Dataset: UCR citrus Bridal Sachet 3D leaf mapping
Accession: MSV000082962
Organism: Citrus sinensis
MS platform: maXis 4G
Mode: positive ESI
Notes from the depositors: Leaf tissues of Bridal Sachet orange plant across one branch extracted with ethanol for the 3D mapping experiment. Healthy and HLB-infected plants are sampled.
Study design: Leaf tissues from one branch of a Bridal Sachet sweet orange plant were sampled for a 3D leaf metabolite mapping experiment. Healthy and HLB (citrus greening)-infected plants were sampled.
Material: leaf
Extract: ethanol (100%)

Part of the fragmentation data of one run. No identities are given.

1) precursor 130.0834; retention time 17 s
{"mass_to_charge": [84.0408, 84.0762, 85.0797, 86.0902, 102.0204, 111.1132, 114.0887, 130.0837],
 "rel": [4, 38, 2, 1, 1, 1, 1, 100]}

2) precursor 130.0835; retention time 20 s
{"mass_to_charge": [80.9690, 84.0375, 84.0774, 86.0923, 88.9470, 130.0834],
 "rel": [4, 8, 31, 5, 3, 100]}

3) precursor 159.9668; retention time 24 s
{"mass_to_charge": [90.9471, 98.9821, 124.9481, 141.9555, 159.9661],
 "rel": [54, 44, 63, 39, 100]}

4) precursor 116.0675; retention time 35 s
{"mass_to_charge": [75.0213, 93.0321, 95.0369, 108.9512, 111.0444, 114.0423, 116.0676],
 "rel": [13, 20, 6, 7, 7, 10, 100]}

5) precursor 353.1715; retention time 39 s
{"mass_to_charge": [85.0242, 98.9713, 127.0350, 134.0542, 148.0674, 149.0094, 160.0744, 161.0421, 163.0053, 203.0571, 217.0454, 221.0732, 298.0942, 301.0686, 306.9781, 310.1343, 312.9930, 322.0405, 322.1245, 323.1355, 334.9497, 353.1746],
 "rel": [6, 10, 12, 18, 14, 6, 44, 8, 12, 8, 6, 7, 7, 6, 6, 21, 6, 10, 21, 7, 10, 100]}

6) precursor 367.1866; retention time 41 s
{"mass_to_charge": [160.0637, 163.0685, 185.1177, 221.0696, 269.1526, 288.9702, 293.0419, 322.1332, 324.9818, 365.1326, 367.1903],
 "rel": [19, 7, 8, 12, 4, 8, 12, 14, 18, 8, 100]}

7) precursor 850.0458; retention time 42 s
{"mass_to_charge": [210.8862, 230.0055, 245.9444, 286.0656, 293.9174, 315.1056, 379.0637, 402.0578, 421.9184, 427.1019, 459.9919, 505.8094, 536.8447, 563.9629, 580.9692, 652.7787, 657.9644, 702.8845, 807.8740, 808.0001, 809.0137, 850.0495],
 "rel": [13, 10, 10, 10, 9, 16, 9, 12, 11, 10, 10, 13, 11, 10, 13, 9, 10, 10, 10, 100, 26, 16]}

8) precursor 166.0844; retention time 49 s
{"mass_to_charge": [89.0508, 103.0437, 120.0770, 121.0581, 131.0676, 132.0057, 136.9498, 144.9791, 149.0576, 161.9958, 166.0842],
 "rel": [6, 5, 100, 5, 5, 5, 12, 5, 14, 5, 30]}

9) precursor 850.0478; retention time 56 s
{"mass_to_charge": [186.0436, 237.0241, 246.9153, 311.0965, 332.0435, 338.0560, 380.0623, 456.0280, 562.7324, 570.9534, 614.3257, 626.5754, 675.9810, 732.6927, 805.7325, 807.8608, 807.9053, 808.0027, 808.2427, 809.0059, 810.0001, 830.8772],
 "rel": [9, 10, 15, 9, 11, 8, 10, 11, 9, 12, 14, 8, 19, 8, 9, 10, 10, 100, 8, 12, 10, 11]}

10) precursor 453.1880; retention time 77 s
{"mass_to_charge": [83.0444, 105.0309, 130.0621, 142.0615, 147.0449, 160.0750, 161.0758, 177.0673, 179.0681, 230.0956, 234.9945, 285.0198, 290.1124, 319.1480, 332.1124, 372.1032, 391.0763, 411.0262, 420.1197, 431.0164, 437.1243, 453.1905],
 "rel": [6, 7, 8, 7, 7, 25, 6, 8, 8, 8, 6, 10, 6, 7, 6, 6, 7, 6, 7, 7, 7, 100]}

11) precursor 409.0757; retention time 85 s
{"mass_to_charge": [100.0501, 105.0294, 127.0354, 136.0574, 145.0244, 158.9771, 162.9670, 163.0324, 177.0557, 199.0349, 200.0387, 233.0270, 239.0131, 254.9968, 274.9589, 274.9811, 305.1228, 341.0044, 367.1004, 379.9694, 407.0624, 409.0774],
 "rel": [7, 12, 8, 13, 10, 6, 7, 9, 61, 36, 13, 24, 7, 8, 7, 7, 7, 8, 10, 6, 7, 100]}

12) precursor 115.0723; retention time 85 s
{"mass_to_charge": [90.9443, 97.0271, 97.0615, 98.0634, 100.9378, 115.0720],
 "rel": [10, 6, 55, 3, 5, 100]}

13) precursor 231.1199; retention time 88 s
{"mass_to_charge": [87.0004, 98.9736, 99.0327, 127.0271, 188.0377, 191.0007, 218.0836, 231.1193],
 "rel": [8, 7, 7, 7, 10, 6, 12, 100]}

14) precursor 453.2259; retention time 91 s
{"mass_to_charge": [103.0322, 107.0835, 111.0396, 132.0799, 146.0561, 160.0749, 174.0931, 178.0539, 179.0194, 191.1128, 194.0607, 226.0108, 227.0849, 236.9986, 253.0913, 331.0976, 337.0576, 389.1542, 411.0407, 437.2237, 451.2133, 453.2224],
 "rel": [7, 11, 7, 8, 9, 48, 9, 13, 9, 12, 9, 9, 12, 15, 11, 9, 12, 11, 8, 10, 12, 100]}

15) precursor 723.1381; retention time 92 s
{"mass_to_charge": [145.0299, 157.1238, 174.9618, 177.0534, 178.0554, 197.0120, 199.0352, 233.0269, 260.1099, 280.0999, 292.0330, 333.9942, 337.0488, 339.0620, 387.0971, 406.1375, 406.1689, 409.0742, 410.0810, 411.0742, 425.1159, 519.0641],
 "rel": [16, 5, 5, 60, 12, 4, 20, 31, 6, 4, 4, 4, 28, 5, 5, 4, 11, 100, 32, 10, 4, 4]}

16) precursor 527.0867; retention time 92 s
{"mass_to_charge": [77.0353, 107.0727, 112.0360, 127.0349, 165.0910, 177.0545, 178.0577, 178.9969, 184.0474, 189.0728, 192.0490, 204.9509, 219.1297, 258.1111, 275.0204, 286.0697, 292.9791, 363.1611, 370.0586, 441.0105, 488.9677, 525.2115],
 "rel": [11, 12, 10, 11, 11, 100, 11, 11, 13, 14, 12, 10, 16, 13, 10, 10, 10, 34, 21, 11, 10, 68]}

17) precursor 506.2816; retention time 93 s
{"mass_to_charge": [83.0470, 89.0534, 90.0601, 127.0383, 133.0831, 136.0732, 147.0739, 147.1188, 149.0581, 177.1097, 193.0960, 208.0664, 221.1396, 221.1637, 239.1492, 249.0480, 312.1669, 327.2013, 328.2025, 341.1791, 349.1859, 506.2813],
 "rel": [3, 18, 6, 3, 15, 4, 3, 5, 3, 3, 4, 4, 4, 3, 4, 3, 4, 100, 10, 4, 3, 25]}

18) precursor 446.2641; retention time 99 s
{"mass_to_charge": [85.0604, 86.0930, 133.0563, 137.0750, 159.0190, 170.0685, 177.0525, 193.0361, 201.1151, 215.1191, 235.1388, 246.1413, 263.1409, 267.0028, 283.1144, 295.0919, 296.1952, 297.2129, 308.1214, 333.1743, 335.1295, 446.2597],
 "rel": [14, 53, 22, 11, 11, 21, 23, 12, 17, 10, 17, 43, 13, 12, 15, 13, 24, 10, 10, 14, 12, 100]}

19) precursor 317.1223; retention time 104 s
{"mass_to_charge": [83.0451, 87.0392, 105.0302, 121.0642, 126.9738, 136.0847, 149.0569, 160.0744, 163.0750, 194.0718, 200.0760, 226.1607, 241.0914, 256.0063, 259.1141, 266.0384, 269.0305, 269.1379, 279.0254, 299.1003, 302.7625, 317.1222],
 "rel": [10, 10, 20, 19, 20, 11, 16, 13, 12, 13, 10, 11, 11, 11, 12, 12, 14, 12, 15, 25, 15, 100]}

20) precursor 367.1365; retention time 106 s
{"mass_to_charge": [89.0626, 105.0364, 105.0680, 115.0638, 141.1287, 145.0237, 160.1317, 175.0827, 177.0541, 223.0894, 226.0499, 263.1263, 301.0944, 303.1331, 305.1404, 306.1353, 313.0294, 325.0437, 334.0685, 348.2188, 350.1574, 367.1420],
 "rel": [9, 12, 10, 19, 10, 11, 13, 10, 28, 9, 13, 36, 11, 13, 14, 13, 10, 10, 11, 11, 10, 100]}

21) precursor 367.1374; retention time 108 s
{"mass_to_charge": [105.0183, 126.9943, 127.1234, 135.0800, 145.0481, 147.0381, 177.0497, 189.9162, 197.0051, 215.0251, 220.9510, 246.0256, 263.1196, 265.0671, 266.0417, 276.2418, 284.1459, 305.1373, 335.0727, 346.8266, 347.2567, 367.1392],
 "rel": [7, 10, 11, 8, 10, 10, 13, 7, 8, 7, 8, 7, 22, 11, 12, 11, 8, 13, 8, 12, 8, 100]}

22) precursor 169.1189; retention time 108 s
{"mass_to_charge": [121.0651, 123.0738, 141.0671, 150.0876, 167.0453, 169.1210],
 "rel": [7, 5, 8, 7, 6, 100]}

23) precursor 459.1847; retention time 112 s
{"mass_to_charge": [137.0581, 152.0701, 187.1144, 191.1404, 213.0818, 247.9869, 257.1771, 262.1390, 271.0471, 287.0907, 289.0577, 290.0515, 305.0613, 353.1576, 359.1595, 414.1747, 415.1933, 433.1242, 439.1584, 456.2598, 457.1680, 459.1866],
 "rel": [9, 11, 11, 8, 8, 8, 11, 8, 12, 9, 18, 18, 10, 12, 15, 10, 12, 8, 20, 8, 78, 100]}

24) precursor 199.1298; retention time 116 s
{"mass_to_charge": [127.0693, 128.9581, 147.1102, 158.9619, 165.1202, 176.9739, 182.0755, 188.9727, 199.1290],
 "rel": [10, 11, 5, 8, 7, 7, 8, 8, 100]}

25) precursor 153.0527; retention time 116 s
{"mass_to_charge": [97.0605, 107.0470, 109.0969, 110.0370, 111.0382, 111.0492, 125.0550, 126.0526, 135.0372, 135.0973, 153.0535],
 "rel": [4, 8, 15, 4, 9, 8, 22, 4, 5, 6, 100]}

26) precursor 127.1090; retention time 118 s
{"mass_to_charge": [109.0975, 110.0986, 120.9783, 124.0760, 127.1091],
 "rel": [53, 5, 4, 9, 100]}

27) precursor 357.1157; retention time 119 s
{"mass_to_charge": [97.0627, 104.0720, 131.0835, 133.0896, 137.0579, 147.0994, 157.0609, 171.1183, 197.1082, 205.0650, 245.1861, 253.7209, 271.1124, 285.0447, 289.0467, 313.1308, 314.1180, 319.0598, 341.1426, 341.2188, 342.2189, 357.1200],
 "rel": [6, 5, 5, 10, 10, 9, 5, 5, 5, 4, 4, 4, 8, 4, 10, 24, 5, 4, 4, 32, 4, 100]}

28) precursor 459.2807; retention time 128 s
{"mass_to_charge": [85.0230, 87.0004, 89.0558, 119.0844, 133.0837, 145.0489, 154.1444, 163.0500, 190.1291, 242.1174, 277.1753, 279.2003, 373.1881, 413.0976, 413.1899, 415.1918, 416.1908, 457.1165, 457.1673, 457.2407, 457.2982, 459.2856],
 "rel": [14, 18, 21, 14, 44, 14, 16, 14, 14, 14, 15, 28, 13, 25, 14, 31, 18, 15, 42, 100, 19, 75]}

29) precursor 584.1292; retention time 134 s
{"mass_to_charge": [177.0621, 283.0645, 305.0426, 313.0759, 323.0941, 335.0518, 359.0211, 359.0458, 369.0334, 381.0185, 387.0366, 405.0549, 437.0827, 455.0994, 456.0950, 458.0925, 465.0729, 470.3438, 566.1654, 581.1897, 581.3131, 584.1359],
 "rel": [26, 50, 29, 67, 28, 36, 27, 23, 67, 22, 53, 35, 94, 87, 42, 45, 22, 26, 23, 42, 35, 100]}

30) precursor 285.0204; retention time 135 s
{"mass_to_charge": [92.0421, 93.0454, 95.0458, 96.0398, 108.0406, 109.0485, 130.0126, 134.9902, 156.0088, 157.0152, 158.0007, 158.9955, 159.0099, 216.0895, 219.0434, 221.0624, 240.1502, 245.0473, 253.0776, 263.0525, 273.0710, 285.0232],
 "rel": [4, 3, 2, 4, 16, 2, 7, 3, 100, 10, 2, 3, 2, 3, 2, 2, 3, 8, 2, 2, 3, 66]}

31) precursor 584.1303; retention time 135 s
{"mass_to_charge": [240.0676, 285.0906, 311.1065, 313.0727, 335.0526, 353.0707, 353.0963, 357.0256, 365.0677, 387.0397, 405.0398, 415.1066, 433.1105, 437.0899, 448.0862, 455.0880, 458.0861, 471.0493, 509.1017, 565.1521, 581.3084, 584.1290],
 "rel": [29, 26, 26, 89, 42, 35, 42, 34, 34, 65, 29, 33, 62, 77, 27, 63, 61, 29, 28, 55, 30, 100]}

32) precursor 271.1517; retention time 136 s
{"mass_to_charge": [127.0367, 127.0768, 129.0495, 133.0186, 133.0975, 190.9837, 197.9789, 209.7985, 229.0778, 233.0622, 234.9695, 238.0653, 247.0815, 249.1179, 253.2575, 271.1519],
 "rel": [1, 2, 1, 1, 1, 2, 1, 2, 1, 2, 2, 1, 3, 2, 1, 100]}

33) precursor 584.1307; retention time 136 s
{"mass_to_charge": [177.0512, 225.0031, 228.1736, 239.0730, 262.0370, 279.0533, 284.0581, 285.0631, 309.0913, 313.0682, 314.0744, 331.0891, 345.0218, 354.1071, 371.0549, 433.1153, 435.1187, 437.0858, 455.0910, 458.0765, 519.1149, 584.1271],
 "rel": [20, 15, 18, 15, 16, 14, 15, 19, 16, 17, 36, 19, 16, 23, 17, 24, 18, 19, 28, 20, 15, 100]}

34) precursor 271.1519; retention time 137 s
{"mass_to_charge": [118.9402, 127.0386, 133.0925, 149.0908, 190.0572, 207.0527, 210.9726, 229.0787, 247.0871, 248.0823, 251.0081, 255.1351, 257.0983, 262.1158, 268.0789, 269.1378, 271.1525],
 "rel": [1, 1, 1, 1, 2, 1, 1, 1, 3, 1, 1, 1, 2, 2, 1, 1, 100]}

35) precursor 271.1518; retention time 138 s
{"mass_to_charge": [117.0863, 132.0867, 153.0680, 161.0629, 163.0436, 165.0545, 187.0355, 190.2277, 193.0197, 205.0853, 207.1361, 222.1528, 229.0246, 231.0174, 234.9868, 241.0805, 248.9846, 264.1038, 269.0559, 269.1573, 271.1522],
 "rel": [1, 1, 1, 1, 1, 1, 1, 1, 1, 1, 1, 1, 1, 1, 1, 1, 1, 1, 1, 1, 100]}

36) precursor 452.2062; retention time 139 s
{"mass_to_charge": [122.1033, 127.0375, 136.0715, 145.0356, 146.0552, 149.0970, 152.1187, 159.0576, 167.1057, 182.0801, 190.1237, 219.1415, 239.1573, 246.0895, 260.0989, 271.0786, 276.9739, 311.1532, 314.1494, 323.1123, 408.6954, 429.1903],
 "rel": [33, 28, 33, 31, 43, 53, 36, 27, 100, 33, 34, 46, 29, 26, 27, 29, 43, 52, 27, 32, 51, 36]}

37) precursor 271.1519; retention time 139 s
{"mass_to_charge": [98.9711, 127.0372, 129.0205, 131.0494, 149.0942, 150.9620, 216.0236, 217.0764, 223.9950, 226.0157, 247.0431, 247.0882, 249.0473, 252.1046, 254.1787, 261.0250, 271.1517],
 "rel": [1, 1, 1, 1, 1, 1, 1, 1, 1, 1, 2, 2, 1, 1, 1, 1, 100]}

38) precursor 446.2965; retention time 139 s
{"mass_to_charge": [85.0250, 89.0564, 103.0707, 123.0816, 127.0430, 133.0834, 147.1006, 149.0983, 165.1361, 167.1048, 175.1188, 177.0507, 177.1134, 199.0974, 225.0353, 272.0239, 293.1432, 363.0818, 429.2681, 430.2699, 444.1310, 446.3026],
 "rel": [11, 14, 20, 11, 10, 18, 17, 19, 14, 16, 13, 10, 12, 12, 13, 14, 12, 14, 100, 35, 18, 78]}

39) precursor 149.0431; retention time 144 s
{"mass_to_charge": [75.0007, 75.0192, 91.0514, 116.9781, 133.0126, 134.0119, 139.0023, 149.0410],
 "rel": [5, 15, 5, 3, 17, 5, 3, 100]}

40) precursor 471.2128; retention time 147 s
{"mass_to_charge": [85.0233, 99.0411, 121.0980, 133.0827, 154.0594, 163.0408, 165.0533, 175.0338, 207.0654, 225.1469, 227.0264, 293.1674, 307.0792, 327.1678, 334.0717, 383.1338, 391.2256, 426.1543, 436.8611, 443.0729, 469.1956, 471.2144],
 "rel": [12, 8, 7, 9, 9, 9, 8, 7, 9, 11, 7, 8, 8, 8, 8, 7, 8, 9, 9, 8, 8, 100]}

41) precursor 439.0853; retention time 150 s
{"mass_to_charge": [87.0390, 99.0794, 109.0983, 127.0364, 135.1144, 139.0320, 159.1133, 170.1310, 225.1460, 227.0918, 246.0430, 287.0445, 320.1210, 353.0581, 363.0694, 369.1754, 407.0602, 408.0498, 419.1629, 437.1509, 437.2076, 439.0844],
 "rel": [5, 5, 6, 11, 8, 5, 5, 7, 5, 6, 6, 5, 5, 5, 12, 6, 21, 8, 8, 10, 9, 100]}

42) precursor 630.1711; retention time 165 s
{"mass_to_charge": [85.0234, 129.0524, 147.0625, 153.0165, 177.0550, 195.0325, 303.0870, 304.0906, 305.0925, 331.1021, 345.0984, 359.0467, 377.0554, 395.0631, 431.1386, 449.1447, 450.1546, 465.1392, 476.1175, 477.1241, 611.1941, 630.1753],
 "rel": [8, 10, 9, 17, 11, 4, 100, 19, 5, 4, 6, 3, 9, 5, 4, 21, 4, 18, 29, 7, 4, 17]}

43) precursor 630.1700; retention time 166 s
{"mass_to_charge": [85.0234, 129.0534, 147.0627, 153.0162, 171.0269, 177.0532, 178.0573, 303.0860, 304.0898, 331.0980, 345.1000, 359.0431, 377.0593, 395.0620, 431.1333, 449.1451, 465.1402, 466.1431, 476.1158, 477.1180, 611.1978, 630.1733],
 "rel": [10, 10, 9, 17, 5, 11, 4, 100, 18, 5, 4, 4, 9, 5, 6, 18, 21, 6, 21, 7, 4, 12]}

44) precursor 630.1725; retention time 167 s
{"mass_to_charge": [85.0230, 129.0514, 147.0643, 153.0158, 177.0541, 179.0330, 195.0278, 303.0874, 304.0882, 331.0996, 345.0971, 359.0441, 377.0516, 395.0671, 431.1324, 449.1435, 450.1479, 465.1398, 476.1175, 477.1100, 611.1920, 630.1716],
 "rel": [10, 12, 6, 18, 11, 5, 5, 100, 19, 8, 4, 4, 9, 6, 7, 14, 5, 19, 23, 6, 5, 23]}

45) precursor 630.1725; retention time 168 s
{"mass_to_charge": [85.0244, 129.0507, 147.0618, 153.0169, 177.0535, 301.0722, 303.0866, 304.0941, 305.0905, 331.1039, 377.0487, 393.0505, 395.0649, 431.1346, 449.1450, 450.1475, 463.1251, 465.1400, 466.1405, 476.1172, 611.1932, 630.1711],
 "rel": [14, 6, 8, 13, 8, 17, 100, 15, 5, 12, 9, 5, 7, 13, 28, 5, 10, 29, 7, 21, 6, 10]}

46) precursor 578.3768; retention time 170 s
{"mass_to_charge": [103.0730, 147.0978, 168.0638, 174.9676, 177.0545, 207.0651, 227.1053, 246.1665, 257.0311, 271.0612, 272.0596, 291.0790, 301.0703, 351.0797, 381.1158, 421.2355, 433.1005, 495.0427, 549.1064, 561.3374, 562.3447, 578.3804],
 "rel": [33, 22, 9, 13, 18, 13, 9, 11, 10, 25, 14, 13, 15, 11, 10, 10, 13, 12, 10, 32, 10, 100]}

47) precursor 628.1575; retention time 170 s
{"mass_to_charge": [81.0729, 85.0247, 121.0963, 127.0373, 153.0150, 174.0574, 177.0536, 219.0926, 273.0917, 287.2356, 301.0731, 303.0856, 304.0879, 305.2456, 317.0486, 323.2637, 331.1022, 341.2603, 359.3749, 380.6511, 449.1365, 475.0911],
 "rel": [17, 23, 16, 15, 18, 17, 31, 19, 21, 16, 67, 100, 48, 18, 16, 29, 28, 21, 16, 22, 26, 16]}

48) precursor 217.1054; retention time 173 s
{"mass_to_charge": [97.0606, 99.0764, 113.0556, 136.9256, 142.0003, 155.0813, 157.0848, 158.0869, 158.9313, 171.0682, 217.1040],
 "rel": [21, 15, 11, 10, 9, 16, 100, 9, 9, 10, 31]}

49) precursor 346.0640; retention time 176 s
{"mass_to_charge": [115.9771, 116.9789, 121.0994, 151.0854, 163.0736, 167.0536, 170.0315, 170.9983, 171.0688, 205.1203, 219.0124, 223.1320, 230.0545, 244.0388, 244.0576, 301.0634, 314.1136, 324.0651, 325.0819, 332.0483, 333.0708, 346.0672],
 "rel": [29, 34, 48, 48, 29, 41, 37, 57, 40, 87, 37, 68, 38, 35, 38, 41, 35, 76, 34, 100, 58, 66]}

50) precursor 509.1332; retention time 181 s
{"mass_to_charge": [85.0271, 133.0640, 145.0542, 165.0967, 175.0427, 191.0787, 207.0645, 238.0900, 240.2078, 249.0721, 251.0250, 299.0447, 341.0573, 342.0314, 357.1051, 358.1765, 373.1165, 377.0573, 395.0629, 489.3228, 494.1809, 496.1815],
 "rel": [20, 16, 21, 23, 15, 21, 100, 12, 13, 13, 14, 13, 13, 13, 12, 14, 13, 18, 15, 13, 81, 13]}

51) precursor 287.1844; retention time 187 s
{"mass_to_charge": [121.1013, 133.9644, 135.1167, 147.1111, 149.0938, 187.9993, 195.0655, 227.0736, 245.1483, 262.9949, 268.1644, 269.1138, 276.0976, 281.2784, 285.1320, 287.1809],
 "rel": [7, 11, 12, 8, 18, 8, 7, 11, 11, 8, 6, 9, 9, 7, 7, 100]}

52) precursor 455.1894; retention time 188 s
{"mass_to_charge": [120.0065, 124.0971, 125.0570, 131.0676, 133.0966, 191.1443, 192.0996, 209.1528, 233.0490, 273.1696, 291.1539, 300.0104, 313.1314, 369.0834, 369.1521, 370.1522, 370.1839, 374.0956, 390.1394, 446.7461, 453.2323, 455.1955],
 "rel": [6, 5, 6, 8, 9, 10, 6, 13, 7, 10, 6, 8, 7, 6, 46, 17, 8, 7, 6, 6, 18, 100]}

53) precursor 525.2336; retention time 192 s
{"mass_to_charge": [109.0260, 115.0845, 147.0727, 166.0469, 175.1235, 203.0510, 221.1829, 277.1784, 287.0366, 289.0615, 292.2746, 317.1339, 327.2916, 345.3070, 347.7144, 348.1598, 436.0600, 481.2452, 508.2130, 523.2295, 523.2980, 525.2352],
 "rel": [14, 10, 10, 11, 13, 10, 10, 13, 16, 14, 11, 10, 12, 14, 10, 11, 11, 10, 11, 16, 12, 100]}

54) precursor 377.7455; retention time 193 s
{"mass_to_charge": [80.0504, 89.0547, 103.0701, 109.0583, 118.0783, 124.0789, 131.0674, 133.0822, 147.1078, 148.0576, 173.1137, 175.0923, 177.1104, 191.1293, 206.1306, 221.1436, 243.1487, 283.1372, 343.1098, 368.1382, 375.2361, 376.2446],
 "rel": [8, 100, 35, 7, 6, 10, 6, 45, 16, 7, 8, 9, 24, 20, 6, 23, 7, 7, 22, 8, 19, 10]}

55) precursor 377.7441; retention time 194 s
{"mass_to_charge": [89.0562, 102.0622, 103.0731, 133.0839, 144.0743, 146.0938, 147.0979, 148.1077, 171.1251, 175.0959, 177.1123, 186.1176, 195.1142, 199.1257, 221.1434, 237.1642, 288.0967, 318.1141, 343.1134, 359.1313, 359.2772, 375.2360],
 "rel": [77, 19, 47, 60, 17, 13, 57, 10, 14, 19, 100, 13, 13, 42, 25, 12, 11, 10, 28, 14, 11, 28]}

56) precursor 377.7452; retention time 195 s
{"mass_to_charge": [89.0566, 103.0707, 121.1034, 124.0800, 133.0889, 147.0951, 155.0959, 161.1062, 164.1034, 166.1315, 173.0903, 177.1125, 186.1096, 202.1322, 222.1434, 243.1397, 265.1527, 344.2079, 345.7685, 367.1165, 375.2367, 376.2376],
 "rel": [100, 39, 14, 33, 33, 23, 35, 13, 13, 19, 14, 34, 14, 13, 19, 12, 18, 15, 14, 13, 42, 38]}

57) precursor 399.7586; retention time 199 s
{"mass_to_charge": [89.0542, 90.0557, 102.0628, 103.0726, 105.0299, 124.0723, 133.0848, 147.0981, 155.0972, 164.1045, 177.1114, 199.1260, 221.1401, 222.1449, 233.1266, 239.1504, 280.6912, 297.0374, 305.1739, 309.1922, 338.1355, 348.6522],
 "rel": [41, 19, 10, 78, 12, 10, 77, 31, 32, 14, 100, 32, 16, 11, 11, 15, 13, 12, 11, 14, 12, 11]}

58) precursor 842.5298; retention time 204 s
{"mass_to_charge": [103.0697, 133.0836, 147.0923, 153.0954, 201.0534, 271.0633, 308.1028, 311.1505, 337.0994, 395.0097, 415.0848, 549.6709, 570.7614, 597.3521, 713.7369, 774.3528, 820.8723, 825.4875, 825.5240, 826.4625, 839.3931, 842.5306],
 "rel": [19, 20, 15, 15, 11, 18, 33, 28, 17, 15, 16, 12, 15, 11, 12, 13, 14, 19, 16, 14, 13, 100]}

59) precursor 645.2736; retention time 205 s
{"mass_to_charge": [145.0292, 175.0392, 203.0506, 204.1100, 210.0540, 217.0797, 243.0751, 250.0914, 270.1537, 281.1758, 282.1775, 303.1369, 320.0789, 349.1000, 350.1553, 366.2596, 483.1522, 483.2216, 525.2402, 562.5405, 571.9271, 645.2711],
 "rel": [6, 7, 5, 4, 4, 6, 5, 4, 4, 4, 7, 5, 5, 5, 4, 5, 4, 14, 5, 4, 4, 100]}

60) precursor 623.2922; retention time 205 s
{"mass_to_charge": [79.0499, 127.0251, 133.0544, 147.0775, 167.9950, 171.1163, 177.0531, 179.0655, 207.1394, 229.0882, 253.0598, 255.0168, 281.1740, 282.1775, 291.2707, 301.2594, 305.2497, 307.1125, 373.2614, 419.1676, 443.2326, 623.2960],
 "rel": [4, 4, 4, 4, 4, 9, 7, 4, 19, 4, 4, 4, 100, 30, 5, 4, 5, 5, 5, 4, 6, 7]}
